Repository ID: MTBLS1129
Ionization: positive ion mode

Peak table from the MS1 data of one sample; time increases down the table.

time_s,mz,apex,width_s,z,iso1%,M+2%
421,280.096,6.9e3,2,-,-,-
421,167.991,4.1e3,2,-,-,-
421,77.038,3.2e3,1,-,-,-
421,448.290,1.0e4,3,-,-,-
421,403.231,4.3e3,3,-,-,-
421,566.275,1.4e4,3,1,32,-
421,828.544,1.3e4,4,-,-,-
421,804.546,1.3e4,5,1,39,-
421,600.465,7.1e3,2,-,-,-
421,778.534,7.0e3,5,1,39,-
421,867.536,6.2e3,5,1,49,-
421,752.517,5.7e3,16,1,40,-
421,399.218,3.7e3,3,-,-,-
421,893.551,3.4e3,4,1,52,-
421,605.251,3.3e3,3,-,-,-
421,620.194,3.2e3,2,-,-,-
422,269.647,1.7e4,4,2,29,-
422,538.243,1.7e4,3,1,28,40
422,461.264,1.5e4,3,1,22,12
422,482.838,1.5e4,2,1,40,-
422,518.254,1.0e4,3,-,-,-
422,588.260,6.0e3,2,-,-,-
422,583.266,5.9e3,3,-,-,-
422,421.270,4.3e3,3,-,-,-
422,520.773,4.1e3,3,-,-,-
422,495.242,3.8e3,3,-,-,-
422,529.251,3.5e3,2,-,-,-
422,768.565,3.3e3,6,-,-,-
422,512.281,3.3e3,2,2,61,-
422,269.643,1.7e4,3,2,29,-
422,310.310,1.4e4,4,1,22,-
422,500.242,6.2e3,3,-,-,-
422,963.633,5.8e3,2,1,50,-
422,290.140,5.2e3,4,-,-,-
422,302.614,4.6e3,4,-,-,-
422,504.534,4.5e3,2,-,-,-
422,279.612,3.4e3,2,-,-,-
422,514.331,8.0e3,3,2,71,-
422,556.443,7.1e3,3,1,26,-
422,541.292,6.2e3,3,2,54,-
423,370.365,6.9e3,3,1,26,-
423,805.535,5.2e3,2,-,-,-
423,531.307,4.5e3,2,2,58,-
423,283.661,4.1e3,3,-,-,-
423,526.023,1.9e4,2,-,-,-
423,282.673,1.6e4,4,2,29,-
423,546.774,1.4e4,2,-,-,-
423,646.278,1.3e4,3,1,48,22
423,294.187,7.4e3,3,2,54,-
423,332.626,5.7e3,4,-,-,-
423,311.162,5.3e3,3,2,41,-
423,630.302,4.4e3,4,-,-,-
423,291.685,4.3e3,4,-,-,-
423,530.377,8.6e3,3,-,-,-
423,303.192,6.3e3,3,2,43,-
423,535.357,6.1e3,3,2,90,-
423,552.330,6.0e3,3,2,48,-
423,554.333,5.7e3,3,2,64,-
423,805.022,3.2e3,2,1,43,-
424,625.312,1.3e4,3,-,-,-
424,592.345,9.1e3,3,1,42,18
424,614.336,7.3e3,3,1,33,-
424,626.304,7.3e3,4,-,-,-
424,315.651,6.5e3,3,1,25,-
424,517.368,3.4e3,2,-,-,-
424,323.639,1.4e4,4,2,39,-
424,735.415,1.0e4,3,1,42,-
424,512.414,9.0e3,3,1,27,-
424,600.401,6.4e3,3,-,-,-
425,355.281,5.5e3,3,-,-,-
425,473.346,5.3e3,3,-,-,-
425,501.339,1.0e4,3,1,42,10
425,468.388,7.8e3,3,1,25,-
425,669.420,3.6e3,3,-,-,-
426,354.284,3.5e3,21,-,-,-
426,125.085,6.8e3,38,-,-,-
426,407.336,3.8e3,3,-,-,-
426,424.363,3.7e3,3,-,-,-
426,429.319,7.0e3,3,1,25,-
426,400.276,4.5e3,4,-,-,-
427,339.289,7.7e3,9,1,25,-
427,475.280,7.5e3,8,-,-,-
427,239.966,3.5e3,7,-,-,-
427,549.251,3.4e3,7,-,-,-
427,385.292,7.0e3,3,-,-,-
427,709.496,3.3e3,5,-,-,-
427,341.267,8.2e3,3,-,-,-
427,143.996,5.9e3,4,-,-,-
427,261.130,5.0e3,3,-,-,-
427,441.298,4.6e3,2,-,-,-
427,363.310,4.2e3,3,-,-,-
428,297.240,4.9e3,4,-,-,-
428,372.274,4.5e3,26,-,-,-
428,508.339,2.0e4,3,1,23,-
428,724.530,5.3e3,3,-,-,-
428,530.322,3.4e3,3,-,-,-
428,429.325,3.4e3,2,-,-,-
428,403.283,1.7e4,3,1,25,-
428,221.120,6.6e3,3,2,37,-
428,329.268,4.8e3,3,-,-,-
428,237.219,4.7e3,3,-,-,-
428,362.244,3.6e3,3,-,-,-
429,311.255,6.7e3,3,-,-,-
429,572.369,1.5e4,3,1,27,-
429,344.261,9.7e3,5,-,-,-
429,294.672,9.2e3,3,2,32,-
430,422.762,3.5e3,30,-,-,-
430,399.769,1.3e4,65,-,-,-
430,504.343,4.6e3,5,-,-,-
430,472.360,3.8e3,17,-,-,-
430,362.238,3.7e3,7,-,-,-
431,412.777,7.0e3,59,-,-,-
431,261.133,4.7e3,2,-,-,-
431,706.528,4.9e3,3,1,39,-
432,400.274,5.4e3,18,-,-,-
433,285.221,1.0e4,3,-,-,-
433,359.150,9.8e3,3,1,24,-
433,325.200,6.9e3,2,-,-,-
433,409.165,4.1e3,2,-,-,-
433,347.194,3.4e3,3,-,-,-
433,508.303,6.9e3,1,-,-,-
433,383.278,3.5e3,13,-,-,-
433,867.541,6.2e3,6,-,-,-
433,504.279,2.0e4,3,1,27,-
433,294.315,1.4e4,4,1,21,-
433,253.652,1.4e4,3,2,25,-
433,751.392,1.4e4,3,1,41,18
433,388.390,8.1e3,3,-,-,-
433,300.290,6.1e3,3,-,-,-
433,811.599,5.8e3,15,-,-,-
433,550.280,4.8e3,2,-,-,-
433,468.566,4.2e3,2,-,-,-
433,448.319,3.9e3,3,-,-,-
433,485.301,3.9e3,2,2,85,-
433,261.646,3.2e3,4,-,-,-
434,197.173,1.6e4,198,-,-,-
434,466.721,1.4e4,2,-,-,-
434,461.233,1.3e4,3,1,23,-
434,450.333,1.2e4,3,1,24,-
434,388.395,8.0e3,3,1,31,-
434,522.248,7.9e3,3,1,32,70
434,445.268,7.6e3,3,1,23,-
434,727.564,7.6e3,7,-,-,-
434,752.527,6.8e3,1,1,36,-
434,506.292,6.3e3,3,-,-,-
434,484.251,5.3e3,3,-,-,-
434,486.307,4.7e3,2,2,46,-
434,312.328,4.5e3,2,1,26,-
434,564.261,4.4e3,8,1,35,-
434,502.262,3.5e3,3,-,-,-
434,439.235,3.5e3,3,-,-,-
434,337.274,9.6e3,3,-,-,-
434,527.316,9.4e3,9,1,18,-
434,548.294,9.4e3,10,-,-,-
434,463.251,6.6e3,3,1,24,24
434,341.305,6.6e3,12,1,25,-
434,534.299,3.5e3,2,1,36,-
434,245.227,3.4e3,3,-,-,-
435,508.375,1.5e4,3,1,24,-
435,733.402,9.3e3,2,1,36,-
435,379.282,1.1e4,3,1,26,-
435,530.360,3.7e3,3,-,-,-
435,104.107,1.4e4,4,-,-,-
435,401.264,9.1e3,3,1,26,-
435,274.673,8.6e3,4,2,31,-
435,209.121,5.5e3,3,2,25,-
436,457.405,8.8e3,3,-,-,-
436,485.111,2.0e4,3,1,36,25
436,282.277,5.2e3,3,-,-,-
436,445.119,3.4e3,3,1,46,-
436,445.331,3.3e3,2,-,-,-
437,482.420,1.7e4,3,1,26,-
437,335.151,6.7e3,3,1,25,-
437,317.181,1.1e4,3,1,24,-
437,508.302,5.3e3,7,1,35,-
438,362.237,3.8e3,13,-,-,-
439,751.408,5.8e3,3,-,-,-
439,370.275,3.6e3,6,-,-,-
439,186.981,3.4e3,31,-,-,-
439,133.063,4.2e3,100,-,-,-
439,437.192,4.1e3,16,-,-,-
440,439.236,1.9e4,3,1,25,-
440,355.283,1.5e4,3,1,26,-
440,340.393,6.7e3,4,-,-,-
440,319.195,6.6e3,4,1,20,-
440,189.133,3.8e3,3,-,-,-
440,245.227,1.4e4,3,-,-,-
440,423.260,5.2e3,4,1,37,-
440,746.573,4.9e3,3,-,-,-
440,206.104,3.6e3,3,2,29,-
440,456.226,3.6e3,3,-,-,-
440,301.076,4.6e3,47,1,24,-
441,536.406,7.3e3,3,-,-,-
441,437.193,4.4e3,14,-,-,-
441,788.604,1.1e4,3,-,-,-
441,407.277,3.7e3,2,-,-,-
442,702.536,3.8e3,4,-,-,-
442,709.489,3.6e3,17,-,-,-
442,344.262,1.7e4,3,1,19,-
442,184.985,8.8e3,33,-,-,-
